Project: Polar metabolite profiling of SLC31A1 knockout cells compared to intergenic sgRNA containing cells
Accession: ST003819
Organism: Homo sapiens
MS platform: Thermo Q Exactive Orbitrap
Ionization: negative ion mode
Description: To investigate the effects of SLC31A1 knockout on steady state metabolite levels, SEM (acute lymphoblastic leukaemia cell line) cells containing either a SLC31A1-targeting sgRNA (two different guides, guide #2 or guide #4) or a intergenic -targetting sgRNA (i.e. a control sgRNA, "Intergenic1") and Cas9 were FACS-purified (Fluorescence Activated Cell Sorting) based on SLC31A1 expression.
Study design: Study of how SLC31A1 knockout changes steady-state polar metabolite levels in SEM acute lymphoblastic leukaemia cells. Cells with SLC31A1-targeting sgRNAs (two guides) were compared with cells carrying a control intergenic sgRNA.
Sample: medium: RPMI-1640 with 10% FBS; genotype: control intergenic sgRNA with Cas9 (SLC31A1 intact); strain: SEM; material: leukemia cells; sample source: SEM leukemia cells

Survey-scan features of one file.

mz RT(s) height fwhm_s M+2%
94.981 25 3.5e6 5 -
94.981 31 3.8e6 9 -
94.981 46 3.7e6 5 -
245.971 47 2.3e6 50 4
94.981 58 3.8e6 5 -
94.981 73 4.0e6 11 -
166.054 73 1.5e6 29 -
94.981 87 4.0e6 14 -
885.556 92 4.9e6 10 -
788.551 92 3.1e6 12 21
654.305 93 8.4e6 9 5
484.305 93 3.2e6 9 4
312.291 94 2.2e6 8 -
284.260 94 2.1e6 8 -
626.274 94 1.7e6 9 5
766.546 95 1.5e6 24 -
339.200 98 7.1e6 14 5
325.184 99 3.4e7 15 5
374.245 99 4.7e6 13 -
820.575 99 3.7e6 31 16
846.594 99 2.4e6 29 -
311.169 100 5.4e7 14 4
297.153 101 3.3e7 13 5
283.264 101 1.0e7 16 -
255.233 102 1.9e7 15 -
268.983 102 1.6e6 8 -
798.253 102 1.6e6 8 -
281.249 102 1.5e6 15 -
364.986 103 5.9e6 15 -
749.194 103 5.7e6 11 20
379.027 103 2.3e6 11 -
423.020 103 1.9e6 9 -
333.014 105 5.9e7 11 16
350.975 105 2.8e7 13 8
735.175 105 1.2e7 9 16
721.160 105 7.8e6 10 16
349.009 105 7.1e6 13 -
347.035 105 5.4e6 11 6
180.013 105 3.3e6 13 -
260.992 105 3.2e6 10 -
259.984 105 2.3e6 11 -
848.608 105 2.0e6 38 -
420.033 105 1.7e6 11 -
123.999 105 1.6e6 13 -
379.007 106 4.1e8 11 8
422.996 106 3.4e8 13 8
226.018 106 1.4e8 14 5
153.997 106 1.1e8 13 5
847.007 106 5.3e7 10 25
306.985 106 4.5e7 11 9
242.013 106 2.7e7 11 5
332.006 106 9.7e6 11 -
152.989 106 6.7e6 13 11
454.968 106 5.6e6 14 14
276.988 106 4.0e6 13 8
169.992 106 3.6e6 15 -
275.979 106 3.4e6 14 -
256.236 106 3.0e6 16 -
408.980 106 2.6e6 11 35
94.114 106 2.4e6 10 -
224.002 106 2.2e6 13 -
265.029 107 4.7e6 11 -
293.176 108 2.5e6 13 -
94.981 110 4.5e6 22 -
547.962 114 2.7e7 13 40
456.973 114 1.5e6 11 -
171.139 115 1.5e6 14 -
157.123 116 4.6e6 8 -
192.049 119 4.4e6 8 4
333.092 119 2.3e6 9 -
212.012 119 1.8e6 7 31
143.108 121 2.9e6 9 -
242.176 125 3.7e6 8 -
129.092 129 2.9e6 7 -
457.053 129 2.2e6 9 9
138.020 130 1.7e6 38 -
94.981 132 4.5e6 28 -
646.988 132 3.3e6 7 14
136.994 132 1.9e6 3 -
153.023 133 5.4e6 6 5
120.999 134 9.1e6 6 -
199.976 138 2.7e6 12 -
122.007 139 3.0e6 10 -
155.986 140 1.3e7 9 35
161.036 140 4.9e6 12 -
141.983 140 2.0e6 13 31
120.999 141 1.2e7 7 -
180.988 141 6.0e6 12 -
136.994 141 4.3e6 10 -
135.056 143 1.6e6 19 -
94.980 146 4.4e6 8 -
135.986 147 1.9e6 19 -
120.999 155 1.8e7 19 -
94.980 158 5.0e6 20 -
135.986 158 2.1e6 9 -
178.984 164 1.5e6 30 -
126.012 166 1.8e6 13 32
261.937 166 1.8e6 13 -
170.001 167 1.0e7 13 33
150.002 167 1.0e7 107 -
120.009 169 1.7e6 104 -
136.994 172 7.4e6 87 -
124.994 172 1.5e6 55 -
178.992 173 2.2e8 101 4
148.994 173 1.3e8 105 4
446.971 173 8.2e7 78 8
222.982 173 8.1e7 80 5
193.008 173 4.8e7 108 -
164.989 173 3.4e7 103 5
120.999 173 2.1e7 15 -
147.020 173 1.1e7 102 -
138.020 173 8.7e6 21 -
161.989 173 6.8e6 42 -
220.019 173 3.5e6 100 -
468.953 174 2.6e6 63 -
490.881 178 1.7e6 66 26
227.020 179 2.1e6 12 -
122.007 194 5.5e6 94 -
111.009 194 4.3e6 9 -
120.999 195 1.9e7 33 -
161.989 197 6.3e6 22 -
178.985 198 1.6e6 30 -
94.980 205 5.0e6 74 -
458.909 207 5.8e7 45 17
124.991 207 9.9e6 12 -
410.960 208 2.4e6 22 -
110.991 209 5.4e6 7 -
142.963 215 5.0e6 8 -
461.907 215 1.8e6 39 -
120.999 216 1.8e7 10 -
886.859 216 1.8e6 22 -
138.986 219 5.9e6 9 -
124.994 219 4.9e6 7 -
195.004 219 2.4e6 108 -
161.989 222 6.2e6 25 -
152.971 222 2.2e6 44 -
120.999 224 1.6e7 10 -
142.963 224 8.9e6 9 -
126.968 225 1.7e7 13 -
123.009 225 5.1e6 14 -
129.019 226 2.0e6 10 -
138.968 226 1.7e6 16 -
430.928 227 2.5e6 32 -
426.937 229 5.3e8 31 13
338.958 229 3.3e7 30 14
854.888 229 7.1e6 24 34
293.968 229 4.3e6 32 -
151.963 229 1.9e6 44 -
126.968 231 1.9e7 31 -
426.967 231 3.5e6 32 -
382.947 232 6.0e6 37 -
291.956 232 4.3e6 33 -
114.968 232 3.9e6 37 -
154.963 233 4.4e7 43 -
292.964 233 3.4e7 36 -
120.999 233 1.5e7 20 -
289.953 233 5.7e6 37 -
294.960 233 4.6e6 31 -
136.004 233 4.3e6 36 -
155.992 233 2.2e6 7 -
184.961 234 8.1e7 41 -
123.009 234 6.4e6 28 -
128.964 234 2.0e6 36 -
230.946 234 1.5e6 32 -
124.994 235 7.5e6 16 -
170.958 235 5.1e6 36 -
153.007 235 2.7e6 32 -
139.989 235 2.5e6 6 -
228.951 237 1.4e7 40 -
142.963 237 1.1e7 28 -
186.957 238 7.4e6 39 -
154.985 238 3.7e6 21 -
261.958 238 2.0e6 44 -
200.956 238 1.8e6 43 -
155.966 239 3.4e6 34 -
426.961 239 2.5e6 25 -
156.959 240 4.6e6 38 -
824.911 241 3.8e6 29 -
822.913 242 1.1e7 32 -
618.957 242 4.6e6 34 -
110.991 243 5.0e7 30 -
139.989 243 6.6e6 8 -
82.996 245 2.7e6 39 -
395.168 245 2.5e6 7 -
153.992 246 6.8e6 28 -
151.981 246 4.6e6 18 -
257.874 247 3.3e6 25 -
394.763 247 3.0e6 23 -
823.916 248 5.6e6 29 -
395.995 249 1.7e6 13 -
87.885 252 8.4e6 10 -
226.008 254 2.4e6 8 -
258.098 254 1.6e6 7 -
124.994 255 1.1e7 89 -
395.007 255 2.7e6 17 -
257.866 256 3.7e6 13 -
395.173 257 5.4e6 16 -
812.924 257 2.3e6 25 -
153.992 258 7.6e6 23 -
257.959 260 3.5e6 6 -
